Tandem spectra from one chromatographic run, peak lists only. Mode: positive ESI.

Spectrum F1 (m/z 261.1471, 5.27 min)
* (98.975 100)
* (160.001 38)
* (158.994 35)
* (99.980 30)
* (219.089 21)
* (140.002 21)
* (201.022 21)
* (200.933 21)
* (141.005 18)
* (244.186 15)
* (226.145 14)
* (160.033 14)
* (159.033 13)
* (201.062 12)
* (244.128 12)
* (244.151 12)
* (88.111 11)
* (226.181 11)

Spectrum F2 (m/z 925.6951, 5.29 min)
* (925.691 100)
* (173.153 4)
* (917.172 2)
* (175.130 2)
* (865.415 2)
* (767.438 1)
* (863.435 1)
* (596.456 1)
* (233.174 1)
* (840.463 1)
* (289.226 1)
* (231.196 1)
* (269.721 1)
* (157.122 1)
* (308.240 1)
* (356.780 1)
* (349.260 1)
* (752.023 1)

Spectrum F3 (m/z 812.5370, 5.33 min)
* (812.531 100)
* (623.505 82)
* (627.529 50)
* (184.072 26)
* (724.563 17)
* (795.516 13)
* (313.268 10)
* (727.516 8)
* (626.530 7)
* (625.513 5)
* (752.424 4)
* (643.330 4)
* (639.336 3)
* (403.291 3)
* (341.294 3)
* (535.501 3)
* (185.077 3)

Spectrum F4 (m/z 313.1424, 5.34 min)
* (149.022 100)
* (91.055 94)
* (205.084 28)
* (228.169 8)
* (100.111 4)
* (195.119 4)
* (183.089 4)
* (239.072 3)

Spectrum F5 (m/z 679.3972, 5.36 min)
* (184.072 100)
* (619.178 22)
* (185.075 14)
* (59.062 12)
* (618.192 6)
* (124.999 5)
* (621.354 4)
* (621.325 3)
* (619.211 3)

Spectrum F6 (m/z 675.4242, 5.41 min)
* (675.422 100)
* (184.072 38)
* (615.174 12)
* (617.183 11)
* (616.171 7)
* (615.139 3)
* (616.195 3)
* (555.131 2)
* (657.530 2)
* (640.515 2)
* (614.163 1)
* (125.000 1)

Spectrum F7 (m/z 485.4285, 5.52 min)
* (485.430 100)
* (59.065 27)
* (468.446 11)
* (384.336 5)

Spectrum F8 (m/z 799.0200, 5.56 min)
* (184.070 100)
* (391.293 34)
* (391.276 11)
* (781.505 6)

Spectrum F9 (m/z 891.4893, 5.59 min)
* (806.503 100)
* (891.483 49)
* (611.326 22)
* (829.486 14)
* (614.518 11)
* (610.322 11)
* (804.542 4)

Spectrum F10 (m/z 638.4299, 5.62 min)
* (638.431 100)
* (621.306 79)
* (88.114 21)
* (509.184 15)
* (565.248 12)
* (453.120 4)
* (335.176 3)
* (271.205 2)
* (279.117 2)

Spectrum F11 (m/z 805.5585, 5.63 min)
* (805.556 100)
* (220.178 14)
* (219.175 12)
* (221.180 9)
* (184.073 7)
* (788.533 6)
* (787.525 3)
* (222.183 3)
* (341.302 2)
* (385.275 1)
* (704.537 1)
* (185.076 1)
* (622.485 1)
* (787.590 1)
* (704.514 1)

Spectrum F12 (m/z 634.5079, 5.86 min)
* (634.511 100)
* (88.114 36)
* (617.175 15)
* (445.374 7)
* (539.228 4)
* (498.145 3)
* (88.077 2)
* (617.142 2)
* (499.145 1)

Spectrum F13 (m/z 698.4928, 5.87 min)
* (681.464 100)
* (698.487 95)
* (547.396 64)
* (638.159 60)
* (413.324 57)
* (653.450 27)
* (529.399 24)
* (267.265 24)
* (521.131 14)
* (119.083 14)
* (638.133 9)
* (594.170 6)
* (135.077 4)

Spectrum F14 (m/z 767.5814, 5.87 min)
* (578.520 100)
* (577.518 11)
* (750.533 8)

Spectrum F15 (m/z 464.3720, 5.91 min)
* (74.098 100)
* (464.368 99)
* (447.113 69)
* (343.013 57)
* (429.366 42)
* (447.348 37)
* (447.382 31)
* (405.367 27)
* (431.072 18)
* (447.418 16)
* (171.135 15)
* (207.026 8)
* (341.011 7)
* (431.097 4)
* (391.281 4)
* (71.088 3)

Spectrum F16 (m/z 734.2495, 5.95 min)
* (616.172 100)
* (674.221 17)
* (734.254 7)
* (184.073 4)

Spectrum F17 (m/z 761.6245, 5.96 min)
* (703.571 100)
* (184.073 26)

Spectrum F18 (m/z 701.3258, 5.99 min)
* (184.072 100)
* (641.117 17)
* (641.170 17)
* (639.148 13)
* (641.200 8)
* (86.095 5)
* (641.144 4)
* (597.139 4)

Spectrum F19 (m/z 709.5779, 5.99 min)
* (709.580 100)
* (650.505 28)
* (526.516 12)
* (496.505 1)
* (502.498 1)
* (520.506 1)

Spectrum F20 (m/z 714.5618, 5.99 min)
* (703.570 100)
* (184.073 37)
* (666.483 36)
* (714.555 31)
* (573.483 23)
* (542.488 20)
* (704.572 9)
* (667.493 5)
* (520.506 4)
* (502.499 4)
* (599.497 3)
* (543.498 3)

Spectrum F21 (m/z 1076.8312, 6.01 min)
* (725.553 100)
* (1076.837 49)
* (666.484 14)
* (726.573 7)

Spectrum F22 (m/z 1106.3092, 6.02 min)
* (725.558 100)
* (1106.318 94)
* (726.552 48)
* (666.487 15)
* (727.549 12)
* (543.485 12)
* (667.500 6)
* (726.600 5)

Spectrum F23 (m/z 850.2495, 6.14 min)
* (850.247 100)
* (355.069 35)
* (371.101 28)
* (445.114 14)
* (429.087 12)
* (281.049 11)
* (815.207 11)
* (763.451 9)
* (341.018 8)
* (790.526 6)
* (728.509 5)
* (665.544 5)
* (267.003 4)
* (503.106 4)
* (519.126 4)
* (651.523 3)
* (184.071 3)
* (729.512 3)

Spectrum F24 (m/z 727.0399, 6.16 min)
* (668.493 100)
* (727.031 98)
* (666.479 81)
* (667.483 58)
* (542.487 45)
* (544.496 43)
* (543.493 40)
* (669.441 35)
* (545.450 25)
* (146.982 9)
* (725.221 6)
* (184.075 5)
* (503.503 4)
* (523.479 4)
* (706.519 4)

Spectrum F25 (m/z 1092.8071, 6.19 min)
* (1092.819 100)
* (751.564 94)
* (728.515 78)
* (725.555 39)
* (729.517 29)
* (828.546 22)
* (830.525 18)
* (727.549 17)
* (752.559 15)
* (692.493 14)
* (1075.467 13)
* (728.584 10)
* (727.579 10)
* (579.534 10)
* (693.511 9)
* (778.534 9)
* (729.568 8)
* (706.530 8)

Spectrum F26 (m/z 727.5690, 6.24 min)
* (727.567 100)
* (668.492 26)
* (544.500 11)
* (706.531 4)
* (184.072 2)
* (146.982 1)
* (522.526 1)

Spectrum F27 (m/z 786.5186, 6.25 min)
* (184.073 100)
* (645.480 87)
* (743.456 49)
* (623.501 14)
* (732.543 12)
* (579.526 9)
* (207.999 9)
* (601.506 5)
* (164.008 5)
* (784.018 4)

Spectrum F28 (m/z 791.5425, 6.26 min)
* (733.552 100)
* (184.073 16)
* (732.551 10)
* (606.549 6)
* (754.532 5)

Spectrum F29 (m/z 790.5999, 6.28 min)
* (732.550 100)
* (605.547 36)
* (184.073 16)
* (649.513 5)

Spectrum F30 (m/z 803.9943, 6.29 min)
* (621.479 100)
* (783.564 61)
* (184.074 54)
* (782.570 49)
* (745.460 39)
* (745.484 33)
* (784.572 33)
* (782.537 14)
* (732.565 10)
* (185.083 8)
* (717.584 3)

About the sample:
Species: Homo sapiens
Run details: material: postmortem serum; method: positive mode; clinical group: control (non-SIDS death)
Dataset: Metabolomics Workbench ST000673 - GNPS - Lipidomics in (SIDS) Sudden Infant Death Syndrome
